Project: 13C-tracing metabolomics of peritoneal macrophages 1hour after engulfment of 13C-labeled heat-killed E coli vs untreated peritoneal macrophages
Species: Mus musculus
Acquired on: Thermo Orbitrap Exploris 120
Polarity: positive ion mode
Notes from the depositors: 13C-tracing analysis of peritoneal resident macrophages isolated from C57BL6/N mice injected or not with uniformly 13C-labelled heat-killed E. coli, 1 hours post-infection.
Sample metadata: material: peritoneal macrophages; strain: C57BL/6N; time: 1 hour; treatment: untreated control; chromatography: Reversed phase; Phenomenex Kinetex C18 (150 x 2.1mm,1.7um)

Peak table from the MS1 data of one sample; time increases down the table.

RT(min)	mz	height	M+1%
2.30	86.060	6.4e4	-
2.30	96.068	6.3e4	-
2.31	530.288	3.3e5	29
2.31	559.517	1.4e5	-
2.31	752.519	7.9e4	-
2.31	249.185	2.3e5	-
2.31	204.138	2.1e5	-
2.31	337.217	1.0e5	-
2.31	763.602	8.0e4	-
2.31	628.955	6.6e4	-
2.31	775.547	6.1e4	-
2.31	778.538	6.0e4	-
2.32	265.143	1.5e5	-
2.32	125.071	1.3e5	-
2.32	107.061	1.1e5	-
2.32	125.090	7.7e4	-
2.32	117.066	7.3e4	-
2.32	127.106	6.0e4	-
2.32	639.946	5.9e5	67
2.32	637.469	5.4e5	80
2.32	610.184	3.6e5	50
2.32	702.214	2.6e5	68
2.32	300.290	1.7e5	-
2.33	110.071	1.3e6	-
2.33	101.035	5.8e5	-
2.33	642.424	2.2e5	77
2.33	330.264	1.3e5	-
2.33	142.098	1.3e5	-
2.33	754.061	8.2e4	-
2.33	664.464	8.0e4	-
2.33	371.101	5.7e4	-
2.33	124.087	1.2e6	-
2.33	99.056	1.2e6	-
2.33	101.071	1.0e6	-
2.33	365.136	8.0e5	25
2.33	111.092	7.3e5	-
2.33	335.219	6.3e5	23
2.33	209.154	4.9e5	-
2.33	162.104	4.6e5	-
2.33	163.098	4.2e5	-
2.33	122.071	3.9e5	-
2.33	74.060	2.7e5	-
2.33	707.169	2.0e5	55
2.33	123.079	1.8e5	-
2.33	179.093	1.6e5	-
2.33	72.081	1.5e5	-
2.33	109.076	1.3e5	-
2.33	163.075	1.1e5	-
2.33	190.109	1.1e5	-
2.33	620.437	1.0e5	-
2.33	167.093	8.2e4	-
2.33	343.154	7.5e4	-
2.34	402.345	2.2e5	-
2.34	334.295	1.5e5	-
2.34	609.340	1.4e5	-
2.34	145.122	9.9e4	-
2.34	625.393	8.8e4	-
2.34	717.622	7.9e4	-
2.34	581.366	7.5e4	-
2.34	311.219	6.5e5	17
2.34	289.237	1.5e5	-
2.34	576.411	1.0e5	-
2.34	445.256	8.8e4	-
2.34	645.492	7.3e4	-
2.34	793.560	6.1e4	-
2.34	444.309	5.4e5	-
2.34	383.204	3.7e5	-
2.34	537.340	1.1e5	-
2.34	532.385	1.1e5	-
2.34	112.520	6.9e4	-
2.35	401.341	6.5e5	-
2.35	180.124	1.3e5	-
2.35	488.358	1.1e5	-
2.35	361.222	9.3e4	-
2.35	221.154	8.6e5	15
2.35	615.455	6.4e5	57
2.35	282.279	4.3e5	18
2.35	449.287	2.2e5	-
2.35	322.272	1.7e5	-
2.35	493.314	1.4e5	-
2.35	444.332	1.2e5	-
2.35	751.942	7.6e4	-
2.35	176.093	6.4e4	-
2.36	617.933	7.2e5	72
2.36	620.411	3.0e5	81
2.36	405.261	2.6e5	-
2.36	572.437	1.9e5	-
2.36	577.393	1.6e5	-
2.36	400.306	1.0e5	-
2.36	228.232	9.6e4	-
2.36	517.473	8.6e4	-
2.36	640.536	5.9e4	-
2.36	361.235	1.9e5	-
2.36	70.065	1.5e5	-
2.36	356.280	9.4e4	-
2.36	729.929	9.2e4	99
2.36	606.942	6.3e4	-
2.37	128.118	1.2e6	-
2.37	113.071	1.1e6	-
2.37	111.092	1.0e6	-
2.37	99.056	9.8e5	-
2.37	97.076	9.4e5	-
2.37	112.087	8.2e5	-
2.37	153.114	8.1e5	-
2.37	101.071	7.8e5	-
2.37	99.092	4.3e5	-
2.37	151.098	4.3e5	-
2.37	155.129	3.6e5	-
2.37	113.108	3.5e5	-
2.37	167.129	3.2e5	-
2.37	138.103	3.1e5	-
2.37	165.113	3.1e5	-
2.37	136.087	2.3e5	-
2.37	140.118	2.3e5	-
2.37	169.145	1.8e5	-
2.37	98.072	1.8e5	-
2.37	194.140	1.8e5	-
2.37	192.124	1.8e5	-
2.37	101.108	1.6e5	-
2.37	137.082	1.4e5	-
2.37	125.107	1.3e5	-
2.37	707.915	1.0e5	115
2.37	705.437	1.0e5	62
2.37	727.451	6.0e4	98
2.37	528.411	3.9e5	27
2.37	533.366	2.5e5	33
2.37	233.190	2.1e5	-
2.37	688.380	9.5e4	-
2.37	683.425	9.5e4	114
2.37	214.216	7.0e4	-
2.38	484.385	6.0e5	27
2.38	489.340	4.6e5	33
2.38	685.902	1.4e5	90
2.38	258.243	9.0e4	-
2.38	755.575	6.4e4	-
2.38	350.309	5.8e4	-
2.38	743.575	5.7e4	-
2.38	595.920	1.0e6	60
2.38	445.314	1.0e6	24
2.38	440.358	7.4e5	23
2.38	593.442	7.2e5	64
2.38	149.023	5.6e5	-
2.38	740.523	3.9e5	49
2.38	776.560	3.5e5	-
2.38	110.522	2.4e5	-
2.38	663.889	2.0e5	78
2.38	205.086	1.6e5	-
2.38	111.522	1.5e5	-
2.38	661.411	1.4e5	77
2.38	351.312	1.1e5	-
2.38	727.565	1.1e5	-
2.38	599.401	1.0e5	-
2.38	548.852	7.4e4	-
2.38	357.803	6.7e4	-
2.38	88.112	1.1e6	-
2.38	396.332	8.2e5	23
2.38	598.398	4.1e5	63
2.38	641.876	2.2e5	81
2.38	639.398	1.6e5	70
2.38	291.229	1.0e5	-
2.38	269.247	7.6e4	-
2.38	468.390	7.4e4	-
2.39	424.363	1.3e5	-
2.39	644.354	1.1e5	65
2.39	379.305	1.1e5	-
2.39	507.303	6.8e4	-
2.39	352.306	6.4e5	20
2.39	291.253	4.5e5	16
2.39	335.279	4.0e5	-
2.39	619.863	2.8e5	67
2.39	777.563	1.9e5	-
2.39	617.385	1.6e5	69
2.39	380.337	1.6e5	-
2.39	504.826	1.4e5	48
2.39	622.340	1.3e5	-
2.39	361.190	1.0e5	-
2.39	526.839	8.7e4	51
2.39	716.523	7.7e4	-
2.39	444.291	6.9e4	-
2.39	339.208	6.8e4	-
2.39	340.357	6.0e4	-
2.40	308.280	4.6e5	18
2.40	597.849	2.3e5	70
2.40	482.813	1.8e5	50
2.40	336.311	1.8e5	-
2.40	595.371	1.4e5	70
2.40	485.290	1.0e5	-
2.40	600.327	1.0e5	64
2.40	502.348	6.7e4	-
2.40	371.277	6.3e4	-
2.40	343.148	2.7e5	-
2.40	321.166	2.0e5	-
2.40	269.208	1.8e5	-
2.40	480.335	8.6e4	-
2.40	75.100	6.6e4	-
2.41	575.836	2.3e5	58
2.41	460.800	1.8e5	48
2.41	573.359	1.1e5	72
2.41	578.314	1.0e5	77
2.41	463.277	1.0e5	-
